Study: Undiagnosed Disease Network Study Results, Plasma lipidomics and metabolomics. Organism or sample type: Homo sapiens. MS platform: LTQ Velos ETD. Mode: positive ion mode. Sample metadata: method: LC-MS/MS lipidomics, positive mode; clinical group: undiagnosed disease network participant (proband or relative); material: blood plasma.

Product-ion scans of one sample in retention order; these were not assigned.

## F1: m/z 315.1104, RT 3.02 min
0-5%: m/z 135.0839, 227.0733, 154.1252
5-25%: m/z 256.1331, 84.9888, 283.0830, 297.1305, 153.0532, 164.9256, 287.1420, 203.0126, 186.9965, 269.1677
60-100%: m/z 255.1666

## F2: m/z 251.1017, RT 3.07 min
5-25%: m/z 205.1537, 195.1114, 223.1251, 163.0899, 175.1344, 219.1377, 215.1435, 191.1343, 133.0219, 193.0950
25-60%: m/z 209.0775, 123.0009
60-100%: m/z 233.1188, 181.1321

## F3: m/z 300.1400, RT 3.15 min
0-5%: m/z 171.1650, 255.1934, 240.0521, 254.1171, 241.1823, 268.1321
5-25%: m/z 168.0148, 222.1202, 98.8734, 272.1912
25-60%: m/z 282.2971
60-100%: m/z 283.0444

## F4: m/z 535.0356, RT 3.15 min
5-25%: m/z 347.9682, 144.0842, 349.9836
25-60%: m/z 188.0740, 535.0354, 302.9885, 301.9805, 293.9579
60-100%: m/z 348.9762

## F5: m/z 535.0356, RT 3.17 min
5-25%: m/z 301.8679, 490.9317, 516.5516, 328.8040, 488.9108, 498.8784, 464.0062, 349.9077, 347.1680, 475.1651, 314.0702
25-60%: m/z 517.2961
60-100%: m/z 347.8778, 187.9618

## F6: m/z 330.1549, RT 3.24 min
5-25%: m/z 312.1834, 270.1785, 272.2210, 258.2614, 287.1891, 145.1182, 297.0681, 289.1582, 122.9156, 295.1314
25-60%: m/z 186.1228, 298.0816, 313.1671
60-100%: m/z 207.0406

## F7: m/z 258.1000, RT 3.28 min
5-25%: m/z 202.1115, 213.8895, 198.0114, 114.1141, 156.0918, 226.1710, 187.1826, 84.9411, 229.2299, 230.2234, 160.1043, 172.9962
25-60%: m/z 241.1285
60-100%: m/z 240.0729

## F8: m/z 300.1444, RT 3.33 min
0-5%: m/z 168.1646, 170.1624, 241.1246, 272.1432, 182.1313, 258.2830, 129.0527, 114.0372, 83.0737
5-25%: m/z 282.1786, 240.1637, 268.0840
60-100%: m/z 283.0346

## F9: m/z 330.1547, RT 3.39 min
5-25%: m/z 298.2793, 269.1555, 258.1853, 286.8610, 145.0441, 302.3281, 272.1292, 311.2421
25-60%: m/z 271.1848, 185.9843, 313.1146, 312.2402
60-100%: m/z 207.0811, 270.2216

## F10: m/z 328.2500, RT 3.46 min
0-5%: m/z 284.3484, 297.2160, 185.1910
5-25%: m/z 311.2314, 167.0822, 85.0681, 283.2918, 300.7137, 251.0274, 270.1413, 253.0321, 252.2431
25-60%: m/z 310.2063
60-100%: m/z 269.1650

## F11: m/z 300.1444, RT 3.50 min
5-25%: m/z 268.2539, 106.1244, 241.0806, 86.1196, 254.1396, 240.1606, 258.1407, 205.2588, 263.2214, 160.0180, 256.0325, 169.0626
60-100%: m/z 283.1418, 282.1738

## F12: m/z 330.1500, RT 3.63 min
0-5%: m/z 313.1544, 268.1582, 258.0314, 270.2845, 272.0531
5-25%: m/z 85.0801, 312.2064, 186.0612, 168.9933
25-60%: m/z 207.0345
60-100%: m/z 271.0997

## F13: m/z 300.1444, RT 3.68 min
5-25%: m/z 242.3044, 268.2347, 118.0954, 272.1673, 237.2192, 184.1906, 264.2063, 168.1626, 240.1820, 165.0560, 298.0889, 124.8807
60-100%: m/z 282.1697, 283.0710

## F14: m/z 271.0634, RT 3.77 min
5-25%: m/z 254.1075, 215.0225, 212.0606, 197.2225, 227.1968, 155.1191, 225.1181, 239.1983, 229.1970, 121.1217, 165.1137
25-60%: m/z 113.0929, 211.2211
60-100%: m/z 253.1604

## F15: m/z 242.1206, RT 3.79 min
0-5%: m/z 184.0078, 120.8400, 197.9864, 178.1530
5-25%: m/z 207.2483, 182.0343, 214.2129, 196.1341, 192.1848, 139.9447, 138.0798, 201.1739
60-100%: m/z 225.1573, 224.1023

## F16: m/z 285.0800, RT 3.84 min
5-25%: m/z 161.1781, 243.2185, 229.0274, 239.2356, 209.1458, 241.2990, 238.1528, 123.0138, 191.1190, 268.2683, 181.0873, 182.1802, 213.2199
60-100%: m/z 267.1333

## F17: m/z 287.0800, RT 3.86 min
0-5%: m/z 202.0582, 259.0812, 177.0677, 135.0441, 156.0390, 258.0869
5-25%: m/z 201.0549
60-100%: m/z 287.0763

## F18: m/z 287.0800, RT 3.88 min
0-5%: m/z 227.0985, 78.0798, 173.0400, 245.0970, 205.1668, 251.1240
5-25%: m/z 202.1599, 269.0577, 176.9437, 270.0296
60-100%: m/z 201.1036

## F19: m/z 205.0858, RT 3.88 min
0-5%: m/z 187.1124, 135.1169, 159.1165, 145.1010, 104.0699, 182.9666, 177.0915, 177.1268, 163.1134, 163.0283, 121.1012, 164.0785
5-25%: m/z 163.0748
60-100%: m/z 205.0892

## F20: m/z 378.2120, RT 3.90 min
5-25%: m/z 364.9191, 132.0959, 256.8897, 138.9928, 355.9258, 328.8380, 300.3048, 238.1807, 360.1132
25-60%: m/z 346.3475, 146.1116, 336.9116
60-100%: m/z 354.9233, 206.1550

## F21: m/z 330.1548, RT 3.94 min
5-25%: m/z 186.0714, 270.1469, 272.1038, 268.2480, 254.0242, 271.1217, 145.0341, 269.1922, 311.3638, 258.1103, 241.9966
25-60%: m/z 313.0840, 312.2397
60-100%: m/z 207.0229

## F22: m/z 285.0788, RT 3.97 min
5-25%: m/z 249.1631, 167.1730, 242.9488, 139.9600, 162.0389, 124.9503, 160.9261, 138.8519, 219.2388, 244.0410
25-60%: m/z 201.1097, 183.0785, 227.2379
60-100%: m/z 267.1991

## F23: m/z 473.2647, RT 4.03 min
5-25%: m/z 417.2267, 371.1037, 456.5302, 341.0446, 374.9372, 437.2240, 357.0821, 413.0007, 343.0309, 427.2713, 413.9681
25-60%: m/z 454.3607, 415.1014
60-100%: m/z 455.2274

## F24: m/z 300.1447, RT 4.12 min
5-25%: m/z 283.9732, 264.1667, 240.0053, 269.1967, 168.0470, 183.9715, 241.0616, 222.9282, 244.2151, 242.2160
25-60%: m/z 254.2333, 226.1636
60-100%: m/z 283.1521, 282.1840

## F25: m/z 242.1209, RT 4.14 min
5-25%: m/z 127.9621, 206.0765, 223.1675, 182.9303, 127.1140, 141.8565, 86.0870, 181.1569, 110.9924, 199.1587
25-60%: m/z 225.1979, 200.1912
60-100%: m/z 224.1218, 182.0880

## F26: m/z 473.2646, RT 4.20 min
5-25%: m/z 415.1728, 342.9464, 371.0858, 413.3965, 377.2747, 357.1644, 454.2845, 417.2004, 367.1355, 441.2055
25-60%: m/z 375.1444, 437.3195, 456.1123
60-100%: m/z 455.2412

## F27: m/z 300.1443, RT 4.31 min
5-25%: m/z 257.0990, 243.9480, 262.1431, 242.2512, 118.0336, 268.3024, 164.9618, 160.0823, 101.1215
25-60%: m/z 254.2993, 240.2873, 90.0517
60-100%: m/z 283.2383, 282.1928

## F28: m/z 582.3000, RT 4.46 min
5-25%: m/z 369.1834, 164.9322, 295.1732, 112.9376, 169.8833, 240.8315
25-60%: m/z 439.1294
60-100%: m/z 495.1916

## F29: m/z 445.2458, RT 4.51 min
5-25%: m/z 300.1440, 427.3163, 284.8720, 321.8270, 364.8391, 274.3127, 205.1567, 133.9952, 280.9336, 169.9167
25-60%: m/z 160.0910
60-100%: m/z 445.2432

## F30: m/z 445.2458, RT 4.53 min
5-25%: m/z 426.5215, 428.1923, 159.9761, 387.2932, 399.2481, 436.7942, 385.1779, 343.0958, 347.0321, 413.2817, 333.2432
25-60%: m/z 409.2215
60-100%: m/z 427.3779, 428.9590
